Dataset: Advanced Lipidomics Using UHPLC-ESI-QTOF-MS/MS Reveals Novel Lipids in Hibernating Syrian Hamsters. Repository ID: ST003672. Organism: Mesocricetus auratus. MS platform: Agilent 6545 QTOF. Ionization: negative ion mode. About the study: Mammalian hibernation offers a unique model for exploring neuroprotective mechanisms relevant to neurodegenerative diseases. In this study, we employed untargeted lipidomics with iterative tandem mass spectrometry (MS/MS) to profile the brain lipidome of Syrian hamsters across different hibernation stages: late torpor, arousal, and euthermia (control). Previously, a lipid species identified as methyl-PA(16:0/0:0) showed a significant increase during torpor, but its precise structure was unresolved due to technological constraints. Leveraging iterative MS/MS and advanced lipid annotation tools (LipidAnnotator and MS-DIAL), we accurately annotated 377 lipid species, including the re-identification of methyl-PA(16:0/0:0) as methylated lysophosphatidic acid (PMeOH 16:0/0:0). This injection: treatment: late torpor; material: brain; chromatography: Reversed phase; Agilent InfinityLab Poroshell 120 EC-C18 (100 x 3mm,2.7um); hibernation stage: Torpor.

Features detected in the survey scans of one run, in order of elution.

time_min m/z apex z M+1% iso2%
0.82 149.097 1.1e3 - - -
0.83 177.092 5.8e3 - - -
0.83 179.107 5.0e3 - - -
0.83 249.112 4.9e3 1 23 -
0.83 139.113 4.9e3 - - -
0.83 223.097 4.8e3 - - -
0.83 289.133 3.5e3 - - -
0.83 239.128 3.3e3 - - -
0.83 562.242 2.9e3 - - -
0.83 341.196 2.7e3 - - -
0.83 407.206 2.7e3 - - -
0.83 425.216 2.4e3 - - -
0.83 255.124 2.4e3 - - -
0.83 578.238 2.3e3 - - -
0.83 560.227 2.2e3 - - -
0.83 261.112 1.9e3 - - -
0.83 177.128 1.9e3 - - -
0.83 137.097 1.8e3 - - -
0.83 590.273 1.8e3 - - -
0.83 580.253 1.7e3 - - -
0.83 161.097 1.7e3 - - -
0.83 395.207 1.7e3 - - -
0.83 323.149 1.7e3 - - -
0.83 374.220 1.4e3 - - -
0.83 317.160 1.4e3 - - -
0.83 437.219 1.4e3 - - -
0.83 361.162 1.4e3 - - -
0.83 311.151 1.4e3 - - -
0.83 467.219 1.3e3 - - -
0.83 337.163 1.3e3 - - -
0.83 425.179 1.3e3 - - -
0.83 485.239 1.3e3 - - -
0.83 262.144 1.2e3 - - -
0.83 259.094 1.2e3 - - -
0.83 359.210 1.1e3 - - -
0.83 351.176 1.0e3 - - -
0.83 228.160 8.1e3 - - -
0.83 239.068 5.6e3 - - -
0.83 121.029 5.5e3 - - -
0.83 393.228 5.2e3 1 31 -
0.83 345.170 4.5e3 - - -
0.83 221.118 4.3e3 - - -
0.83 385.222 3.6e3 1 28 -
0.83 215.129 3.6e3 - - -
0.83 411.238 3.5e3 1 32 -
0.83 151.076 3.0e3 - - -
0.83 427.232 2.9e3 - - -
0.83 389.194 2.8e3 - - -
0.83 242.140 2.5e3 - - -
0.83 379.175 2.1e3 - - -
0.83 261.134 2.1e3 - - -
0.83 564.258 2.1e3 1 47 -
0.83 203.129 2.1e3 - - -
0.83 321.169 1.8e3 - - -
0.83 411.202 1.7e3 - - -
0.83 606.268 1.7e3 - - -
0.83 301.166 1.6e3 - - -
0.83 207.139 1.4e3 - - -
0.83 455.228 1.3e3 - - -
0.83 421.222 1.3e3 - - -
0.83 457.244 1.3e3 - - -
0.83 443.226 1.3e3 - - -
0.83 255.159 1.3e3 - - -
0.83 588.258 1.3e3 - - -
0.83 592.289 1.2e3 - - -
0.83 371.179 1.2e3 - - -
0.83 319.151 1.1e3 - - -
0.83 479.230 9.6e2 - - -
0.84 369.228 7.5e3 1 22 -
0.84 227.128 6.6e3 - - -
0.84 343.212 4.7e3 1 28 -
0.84 409.222 4.6e3 1 32 -
0.84 265.145 3.9e3 - - -
0.84 263.129 3.8e3 - - -
0.84 264.128 3.3e3 - - -
0.84 299.149 3.0e3 - - -
0.84 375.217 2.6e3 - - -
0.84 290.140 2.3e3 - - -
0.84 546.248 2.3e3 - - -
0.84 165.128 2.2e3 - - -
0.84 301.201 2.1e3 - - -
0.84 375.167 1.4e3 - - -
0.84 217.086 1.4e3 - - -
0.84 246.148 1.4e3 - - -
0.84 550.277 1.3e3 - - -
0.84 568.288 1.2e3 - - -
0.84 608.282 1.2e3 - - -
0.84 415.232 1.1e3 - - -
0.84 357.192 1.1e3 - - -
0.84 279.160 1.1e3 - - -
0.84 453.248 1.0e3 - - -
0.84 337.203 1.0e3 - - -
0.85 153.128 5.0e3 - - -
0.85 307.143 4.3e3 - - -
0.85 297.134 2.9e3 - - -
0.85 269.139 2.7e3 - - -
0.85 219.102 2.6e3 - - -
0.85 271.154 1.8e3 - - -
0.85 566.273 1.4e3 - - -
0.85 469.244 1.2e3 - - -
0.85 417.248 1.1e3 - - -
0.86 391.212 4.1e3 1 32 -
0.86 323.185 3.9e3 1 27 -
0.86 235.133 3.4e3 - - -
0.86 283.155 2.6e3 - - -
0.86 212.165 2.0e3 - - -
0.86 413.216 1.7e3 - - -
0.86 574.279 1.2e3 - - -
0.86 383.168 1.1e3 - - -
0.87 129.092 6.6e3 - - -
0.87 368.060 6.0e3 - - -
0.87 387.194 3.0e3 1 40 -
0.87 359.171 2.4e3 - - -
0.87 548.263 2.2e3 1 54 -
0.87 361.223 1.7e3 - - -
0.87 168.104 1.4e3 - - -
0.87 168.042 1.4e3 - - -
0.87 451.232 1.4e3 - - -
0.87 209.154 1.3e3 - - -
0.87 355.211 1.2e3 - - -
0.87 429.249 1.2e3 - - -
0.87 576.293 1.1e3 - - -
0.87 487.303 1.1e3 - - -
0.87 393.190 1.1e3 - - -
0.88 256.155 4.8e3 - - -
0.88 281.139 4.7e3 1 19 -
0.88 343.176 4.2e3 - - -
0.88 191.107 4.1e3 - - -
0.88 108.021 3.8e3 - - -
0.88 141.128 3.1e3 - - -
0.88 241.145 3.0e3 - - -
0.88 217.144 2.1e3 - - -
0.88 431.266 2.0e3 - - -
0.88 193.123 1.7e3 - - -
0.88 385.179 1.7e3 - - -
0.88 309.171 1.7e3 - - -
0.88 329.168 1.5e3 - - -
0.88 413.255 1.3e3 - - -
0.88 497.252 1.2e3 - - -
0.88 242.176 7.9e3 1 21 -
0.88 303.145 6.2e3 1 18 -
0.88 181.123 5.4e3 - - -
0.88 209.118 5.2e3 - - -
0.88 155.107 5.1e3 - - -
0.88 341.160 4.6e3 1 24 -
0.88 283.191 4.5e3 - - -
0.88 253.144 3.1e3 - - -
0.88 267.159 2.8e3 - - -
0.88 510.282 2.7e3 1 52 -
0.88 165.978 2.1e3 - - -
0.88 101.934 1.6e3 - - -
0.88 298.208 1.4e3 - - -
0.88 455.265 1.3e3 - - -
0.88 376.220 1.2e3 - - -
0.88 130.944 1.1e3 - - -
0.88 459.261 1.1e3 - - -
0.88 530.253 1.0e3 - - -
0.88 115.920 1.0e3 - - -
0.89 285.134 5.0e3 1 19 -
0.89 526.278 3.5e3 1 39 -
0.89 223.133 3.2e3 - - -
0.89 163.112 2.9e3 - - -
0.89 542.273 2.4e3 1 39 -
0.89 397.222 2.1e3 - - -
0.89 508.267 1.7e3 - - -
0.89 236.104 1.5e3 - - -
0.89 171.138 1.1e3 - - -
0.90 199.133 5.5e3 - - -
0.90 165.055 4.5e3 - - -
0.90 237.112 3.6e3 - - -
0.90 315.195 2.5e3 - - -
0.90 183.138 2.2e3 - - -
0.90 158.975 2.2e3 - - -
0.90 313.179 1.9e3 - - -
0.90 439.233 1.7e3 - - -
0.90 437.253 1.6e3 - - -
0.90 257.175 1.5e3 - - -
0.90 477.226 1.3e3 - - -
0.90 997.013 1.3e3 - - -
0.90 292.122 1.3e3 - - -
0.90 271.191 1.2e3 - - -
0.91 213.149 4.8e3 - - -
0.91 186.113 4.1e3 - - -
0.91 213.055 3.9e3 1 21 -
0.91 395.243 3.8e3 1 30 -
0.91 315.217 2.9e3 - - -
0.91 334.210 2.8e3 - - -
0.91 339.199 1.9e3 - - -
0.92 219.138 6.0e3 1 19 -
0.92 167.107 3.5e3 - - -
0.92 247.133 2.5e3 - - -
0.92 195.138 1.6e3 - - -
0.92 152.035 1.6e3 - - -
0.92 299.185 1.5e3 - - -
0.92 538.312 1.3e3 - - -
0.93 331.248 4.5e3 1 20 -
0.93 381.227 3.7e3 1 29 -
0.93 289.180 2.4e3 - - -
0.93 201.149 2.3e3 - - -
0.93 554.309 1.6e3 1 56 -
0.93 347.241 1.2e3 - - -
0.93 239.164 3.0e3 - - -
0.93 377.232 2.9e3 - - -
0.93 579.294 1.5e3 - - -
0.93 256.192 1.4e3 - - -
0.93 297.169 1.3e3 - - -
0.93 570.303 1.1e3 - - -
0.94 331.191 7.3e3 1 34 -
0.94 379.248 3.6e3 - - -
0.94 506.252 3.4e3 1 34 -
0.94 270.171 3.3e3 - - -
0.95 379.212 2.7e3 - - -
0.95 377.197 1.8e3 - - -
0.95 193.160 1.1e3 - - -
0.96 173.104 1.8e3 - - -
0.96 524.263 1.5e3 - - -
0.96 593.307 1.0e3 - - -
0.96 226.161 1.0e3 - - -
0.97 399.270 2.3e3 1 37 -
0.97 359.220 1.6e3 - - -
0.98 293.211 3.2e3 - - -
0.98 373.258 2.5e3 - - -
0.98 339.205 2.1e3 - - -
0.98 361.237 2.0e3 - - -
0.98 363.253 1.6e3 - - -
0.98 365.232 1.4e3 - - -
0.98 373.206 1.4e3 - - -
0.98 384.276 1.3e3 - - -
0.98 407.243 1.2e3 - - -
0.98 479.321 1.1e3 - - -
0.98 636.352 1.1e3 - - -
0.98 485.275 1.0e3 - - -
0.98 315.252 7.3e3 1 16 -
0.98 465.263 6.7e3 1 31 23
0.98 297.206 6.7e3 - - -
0.98 277.182 6.7e3 1 20 -
0.98 341.269 6.4e3 1 22 -
0.98 536.299 6.1e3 1 43 -
0.98 337.238 6.0e3 - - -
0.98 355.248 5.9e3 1 24 -
0.98 357.264 4.5e3 - - -
0.98 255.196 4.4e3 - - -
0.98 341.233 4.3e3 1 23 -
0.98 552.294 4.2e3 1 37 -
0.98 522.283 4.1e3 1 51 -
0.98 357.226 4.0e3 - - -
0.98 253.180 3.9e3 1 18 -
0.98 538.280 3.6e3 1 26 -
0.98 371.243 3.6e3 1 22 -
0.98 383.243 3.1e3 1 29 -
0.98 481.257 3.0e3 - - -
0.98 241.180 2.9e3 - - -
0.98 397.259 2.7e3 - - -
0.98 447.306 2.6e3 - - -
0.98 385.259 2.5e3 1 40 -
0.98 425.253 2.4e3 - - -
0.98 387.238 2.3e3 - - -
0.98 305.214 2.3e3 - - -
0.98 381.263 2.3e3 - - -
0.98 325.237 2.1e3 - - -
0.98 237.185 2.1e3 - - -
0.98 441.249 2.1e3 - - -
0.98 215.164 1.9e3 - - -
0.98 409.261 1.9e3 - - -
0.98 401.250 1.9e3 - - -
0.98 443.264 1.7e3 - - -
0.98 439.269 1.7e3 - - -
0.98 227.164 1.7e3 - - -
0.98 399.238 1.7e3 - - -
0.98 482.256 1.7e3 - - -
0.98 461.287 1.6e3 - - -
0.98 368.280 1.6e3 - - -
0.98 423.238 1.6e3 - - -
0.98 411.274 1.5e3 - - -
0.98 594.306 1.5e3 - - -
0.98 608.320 1.5e3 - - -
0.98 495.292 1.4e3 - - -
0.98 251.201 1.4e3 - - -
0.98 539.320 1.4e3 - - -
0.98 287.221 1.3e3 - - -
0.98 301.237 1.3e3 - - -
0.98 445.281 1.3e3 - - -
0.98 499.326 1.3e3 - - -
0.98 477.285 1.3e3 - - -
0.98 509.273 1.3e3 - - -
0.98 426.285 1.3e3 - - -
0.98 427.271 1.3e3 - - -
0.98 383.279 1.3e3 - - -
0.98 463.297 1.3e3 - - -
0.98 396.275 1.3e3 - - -
0.98 493.278 1.3e3 - - -
0.98 469.281 1.3e3 - - -
0.98 550.314 1.3e3 - - -
0.98 363.216 1.3e3 - - -
0.98 412.270 1.2e3 - - -
0.98 471.293 1.2e3 - - -
0.98 387.272 1.2e3 - - -
0.98 650.366 1.2e3 - - -
0.98 378.235 1.2e3 - - -
0.98 624.315 1.2e3 - - -
0.98 405.227 1.2e3 - - -
0.98 566.308 1.1e3 - - -
0.98 564.293 1.1e3 - - -
0.98 541.278 1.1e3 - - -
0.98 323.222 1.1e3 - - -
0.98 453.284 1.1e3 - - -
0.98 380.250 1.1e3 - - -
0.98 403.232 1.0e3 - - -
0.98 578.310 1.0e3 - - -
0.98 497.311 1.0e3 - - -
0.98 257.211 1.0e3 - - -
0.98 317.211 1.0e3 - - -
0.98 403.268 1.0e3 - - -
0.98 359.277 1.0e3 - - -
0.98 652.346 9.8e2 - - -
0.98 481.316 9.7e2 - - -
0.98 606.305 9.6e2 - - -
0.98 449.291 9.6e2 - - -
0.98 382.262 9.5e2 - - -
0.98 483.294 9.5e2 - - -
0.99 285.207 6.2e3 1 21 -
0.99 249.149 2.7e3 - - -
0.99 534.283 2.7e3 1 44 -
0.99 382.296 1.9e3 - - -
0.99 359.241 1.8e3 - - -
0.99 421.258 1.7e3 - - -
0.99 520.268 1.5e3 - - -
0.99 343.248 1.3e3 - - -
0.99 271.222 1.2e3 - - -
0.99 523.326 1.0e3 - - -
1.01 409.107 2.7e3 - - -
1.02 221.154 3.1e3 - - -
1.02 259.022 3.0e3 - - -
1.02 191.107 1.1e3 - - -
1.03 179.056 1.5e3 - - -
1.03 514.324 1.2e3 - - -
1.03 161.006 1.6e3 - - -
1.08 271.227 2.5e3 1 20 -
1.08 154.062 1.5e3 - - -
1.09 303.083 1.0e3 - - -
1.11 171.138 7.7e3 1 12 -
1.11 465.262 2.5e3 - - -
1.12 299.222 6.7e3 1 23 -
1.12 279.196 1.3e3 - - -
1.12 463.247 1.1e3 1 42 -
1.13 194.081 1.1e3 - - -
1.13 343.226 9.6e2 - - -
1.14 289.087 2.7e3 1 30 -
1.14 145.097 1.3e3 - - -
1.14 415.281 1.3e3 1 35 -
1.15 229.181 1.0e3 - - -
1.16 207.102 1.4e3 - - -
1.17 463.305 1.5e3 1 34 -
1.18 317.211 2.6e3 1 27 -
1.18 403.269 1.3e3 - - -
1.19 485.311 1.4e3 1 37 -
1.19 537.343 1.2e3 - - -
1.19 612.351 1.0e3 - - -
1.20 510.283 5.6e3 1 32 12
1.20 253.180 1.6e3 - - -
1.20 576.292 9.8e2 1 47 -
1.21 596.356 1.8e3 1 30 -
1.21 594.340 1.0e3 1 41 -
1.22 492.273 3.9e3 - - -
1.23 287.223 1.5e3 - - -
1.23 265.147 5.9e3 1 17 -
1.23 405.285 2.0e3 - - -
1.23 389.290 1.3e3 - - -
1.24 319.228 4.6e3 - - -
1.24 379.246 3.1e3 - - -
1.24 289.086 2.7e3 - - -
1.24 395.220 1.1e3 - - -
1.26 185.154 3.5e3 1 19 -
1.27 451.307 1.7e3 1 27 -
1.28 208.097 2.6e3 1 21 -
1.28 243.196 1.7e3 - - -
1.31 359.242 1.1e3 - - -
1.32 320.231 1.1e3 - - -
1.33 389.255 3.8e3 1 35 -
1.33 507.332 1.2e3 1 49 -
1.33 401.305 1.1e3 - - -
1.34 400.306 2.5e3 - - -
1.35 429.299 2.8e3 1 32 -
1.35 343.246 1.7e3 - - -
1.35 279.232 1.1e3 - - -
1.36 379.246 4.4e3 1 25 -
1.36 395.239 2.2e3 1 32 -
1.36 377.230 1.7e3 1 24 -
1.36 461.249 1.1e3 1 28 -
1.37 257.211 1.8e3 1 20 -
1.38 611.319 1.5e3 1 24 -
1.40 309.173 2.3e3 1 18 -
1.40 223.206 1.1e3 - - -
1.42 685.320 2.8e3 1 34 13
1.43 311.168 5.2e3 1 20 -
1.43 317.212 4.5e3 1 28 -
1.43 433.296 1.7e3 1 36 -
1.43 666.059 1.4e3 - - -
1.43 315.252 1.2e3 - - -
1.43 355.285 1.2e3 - - -
